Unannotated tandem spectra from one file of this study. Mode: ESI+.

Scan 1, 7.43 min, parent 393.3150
393.3202 100

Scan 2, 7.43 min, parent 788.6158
788.6157 100

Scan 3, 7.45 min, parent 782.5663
782.5664 100

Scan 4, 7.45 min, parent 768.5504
768.5504 100

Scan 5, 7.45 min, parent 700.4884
700.4884 100

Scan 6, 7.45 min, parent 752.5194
752.5193 100

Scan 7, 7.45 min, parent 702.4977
702.4952 100
643.4229 60
561.4878 74
519.4301 26
146.9819 46
95.0855 21
86.0964 46
81.0699 21

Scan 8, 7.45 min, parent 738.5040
738.5042 100

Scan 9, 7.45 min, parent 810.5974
810.5975 100

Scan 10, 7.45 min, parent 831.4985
831.4985 100

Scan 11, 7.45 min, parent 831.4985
831.4982 65
283.0189 100

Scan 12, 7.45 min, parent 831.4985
831.4987 67
283.0190 100

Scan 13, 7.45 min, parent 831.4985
831.4987 65
283.0190 100

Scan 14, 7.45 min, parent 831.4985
831.4988 66
283.0190 100

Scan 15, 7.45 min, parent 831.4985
831.4985 62
283.0189 100

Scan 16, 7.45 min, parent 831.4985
831.4989 65
283.0190 100

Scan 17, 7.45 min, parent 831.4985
831.4989 64
283.0190 100

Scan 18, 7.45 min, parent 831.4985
831.4985 62
283.0190 100

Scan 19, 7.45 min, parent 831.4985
831.4986 65
283.0189 100

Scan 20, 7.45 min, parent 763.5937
763.5942 2
761.5879 46
760.5848 100

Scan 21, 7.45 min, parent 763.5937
763.5961 100
579.5274 4
578.5225 82
577.5190 9
186.0779 20
185.0769 27
184.0735 81
86.0965 8

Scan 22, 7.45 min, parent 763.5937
763.5962 73
579.5263 5
578.5224 100
577.5190 11
186.0778 18
185.0769 25
184.0734 70
86.0965 7

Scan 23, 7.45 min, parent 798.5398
798.5399 100

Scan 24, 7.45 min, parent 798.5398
798.5417 100
739.4675 29

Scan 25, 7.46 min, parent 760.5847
760.5848 100

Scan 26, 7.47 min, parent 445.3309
445.3309 100

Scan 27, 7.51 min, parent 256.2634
256.2637 100

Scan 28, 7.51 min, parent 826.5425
826.5427 100

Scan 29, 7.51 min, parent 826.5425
549.4874 100

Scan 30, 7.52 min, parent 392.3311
392.3311 100

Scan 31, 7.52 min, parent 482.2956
482.2960 100
356.2278 8
355.2244 3

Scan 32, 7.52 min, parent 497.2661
497.2663 100
55.2521 5

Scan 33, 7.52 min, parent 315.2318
315.2319 100
69.0699 27

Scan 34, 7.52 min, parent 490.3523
490.3523 100

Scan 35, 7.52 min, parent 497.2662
497.2661 100

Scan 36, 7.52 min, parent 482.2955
482.2957 100
356.2282 5

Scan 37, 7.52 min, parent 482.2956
482.2956 32
461.3165 6
460.3136 31
459.3103 100
316.2351 7
315.2318 29

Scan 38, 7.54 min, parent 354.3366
354.3372 100

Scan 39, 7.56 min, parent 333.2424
333.2423 33
315.2320 100

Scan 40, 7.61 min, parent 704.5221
704.5206 77
184.0735 100

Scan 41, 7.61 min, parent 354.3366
354.3365 100

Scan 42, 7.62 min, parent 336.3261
336.3262 100
319.2997 40

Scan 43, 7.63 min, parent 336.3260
336.3260 100

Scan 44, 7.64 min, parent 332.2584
332.2584 100

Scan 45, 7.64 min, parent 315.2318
315.2318 100

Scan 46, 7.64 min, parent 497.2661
497.2663 100
55.2521 5

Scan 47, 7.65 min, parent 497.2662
497.2666 100

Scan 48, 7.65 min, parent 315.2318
315.2320 100
69.0699 13

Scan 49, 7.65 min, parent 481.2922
481.2928 100
355.2247 9

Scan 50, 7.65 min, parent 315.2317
315.2320 100
69.0699 60

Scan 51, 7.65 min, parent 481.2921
481.2915 100
355.2245 64

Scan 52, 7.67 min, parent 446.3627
446.3627 100

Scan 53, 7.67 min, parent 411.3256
411.3256 100

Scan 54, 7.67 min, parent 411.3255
411.3253 59
69.0699 100

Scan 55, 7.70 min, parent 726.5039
726.5039 100

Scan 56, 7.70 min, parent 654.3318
637.3054 100

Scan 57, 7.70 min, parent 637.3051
637.3051 100

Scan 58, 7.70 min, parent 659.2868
659.2867 100

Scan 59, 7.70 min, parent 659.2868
659.2870 100
73.2547 5

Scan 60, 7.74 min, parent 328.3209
62.0601 100

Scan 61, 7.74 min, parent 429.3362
429.3361 100

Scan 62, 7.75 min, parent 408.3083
408.3083 85
250.1777 7
229.1991 10
228.1958 74
227.1832 14
226.1801 100
210.1568 6
209.1536 40

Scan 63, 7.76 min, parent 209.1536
209.1536 100
